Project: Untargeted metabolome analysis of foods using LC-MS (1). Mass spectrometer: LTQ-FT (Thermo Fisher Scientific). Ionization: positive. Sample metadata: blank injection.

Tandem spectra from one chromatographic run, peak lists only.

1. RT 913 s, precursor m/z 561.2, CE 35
498.2		999
501.0		577

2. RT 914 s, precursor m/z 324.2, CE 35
268.2		999

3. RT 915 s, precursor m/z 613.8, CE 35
390.3		999
503.2		463

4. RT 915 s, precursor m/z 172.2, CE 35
88.8		40
125.9		78
130.0		119
131.0		999
151.7		81
154.1		128

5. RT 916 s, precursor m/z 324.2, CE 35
268.2		999

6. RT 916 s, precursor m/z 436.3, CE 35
359.0		40
391.0		999
419.4		130

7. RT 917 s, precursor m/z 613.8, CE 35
386.4		344
521.4		497
550.7		999

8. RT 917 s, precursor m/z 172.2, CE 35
128.1		90
130.1		72
130.9		999
148.8		63
154.1		240
154.8		69

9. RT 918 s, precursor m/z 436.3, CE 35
391.1		999

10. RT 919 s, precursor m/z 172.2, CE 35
93.4		100
115.1		47
130.9		999
151.0		63
153.8		45
154.9		284

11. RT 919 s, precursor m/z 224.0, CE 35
148.9		174
168.0		101
183.0		999
203.8		104
206.1		78
207.1		241

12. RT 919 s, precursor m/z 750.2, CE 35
291.6		118
344.1		999
489.0		936
635.9		827
654.1		703
708.4		411
713.8		879
731.8		822
733.1		610

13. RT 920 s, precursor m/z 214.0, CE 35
158.0		124
172.9		999

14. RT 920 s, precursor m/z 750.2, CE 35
702.9		999
703.9		493

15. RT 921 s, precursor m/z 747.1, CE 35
226.1		999
709.5		524
727.0		372
728.9		505

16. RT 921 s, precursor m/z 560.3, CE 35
518.8		999
551.0		546

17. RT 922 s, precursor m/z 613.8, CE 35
558.9		446
565.1		999

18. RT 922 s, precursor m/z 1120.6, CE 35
374.8		308
447.8		999
541.4		158
705.5		319
890.5		750
1100.5		332

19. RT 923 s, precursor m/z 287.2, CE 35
108.9		460
160.9		385
177.1		302
201.3		121
211.3		364
213.1		87
222.9		245
224.8		926
230.8		110
241.0		351
245.5		438
261.0		279
263.5		539
265.1		293
266.4		999
269.1		838
277.5		390

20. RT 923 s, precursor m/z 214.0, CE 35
158.0		102
172.9		999
190.4		69

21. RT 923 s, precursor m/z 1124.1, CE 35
711.1		999
992.1		780

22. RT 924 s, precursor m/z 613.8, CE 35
533.4		253
595.8		999
598.2		238
613.8		466

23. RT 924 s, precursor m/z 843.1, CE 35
284.8		999
549.9		859
824.2		473

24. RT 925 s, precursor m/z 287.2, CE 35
183.0		231
187.3		212
189.2		486
207.1		213
217.1		403
243.2		513
251.5		999
268.1		745
269.1		972

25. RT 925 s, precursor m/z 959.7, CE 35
362.7		999

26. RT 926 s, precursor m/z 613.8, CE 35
350.8		347
356.3		565
462.7		370
566.9		199
585.8		950
596.2		999

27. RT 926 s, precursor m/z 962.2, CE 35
733.8		481
855.8		334
943.6		999
962.4		492

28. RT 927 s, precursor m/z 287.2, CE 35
123.3		690
160.9		879
205.2		173
217.0		999
225.2		502
269.3		385

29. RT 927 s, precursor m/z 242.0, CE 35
136.1		73
199.9		240
200.9		999
210.1		57
219.1		65
233.0		46

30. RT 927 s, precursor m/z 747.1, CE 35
728.5		382
729.9		928
737.9		999
747.4		785

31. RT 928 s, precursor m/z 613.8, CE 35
605.3		999

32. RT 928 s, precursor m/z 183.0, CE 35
141.9		999

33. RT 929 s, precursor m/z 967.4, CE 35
949.5		999

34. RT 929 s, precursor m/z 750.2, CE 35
543.7		356
734.0		999

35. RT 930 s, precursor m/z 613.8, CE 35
309.3		479
455.3		264
509.2		999
556.6		271

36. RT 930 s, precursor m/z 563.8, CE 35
308.4		110
313.2		263
416.4		82
483.5		999
517.4		110
522.3		384
547.6		119

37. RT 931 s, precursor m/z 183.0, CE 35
141.9		999

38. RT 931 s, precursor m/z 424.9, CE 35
172.2		81
283.5		182
312.4		58
368.0		104
376.3		113
379.3		289
383.9		280
389.1		66
407.2		999
407.9		298

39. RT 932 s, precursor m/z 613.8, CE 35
257.0		115
352.8		107
389.7		92
406.7		999
554.9		149

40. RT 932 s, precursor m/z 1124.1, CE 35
780.1		315
859.3		999
988.7		180
1094.7		307
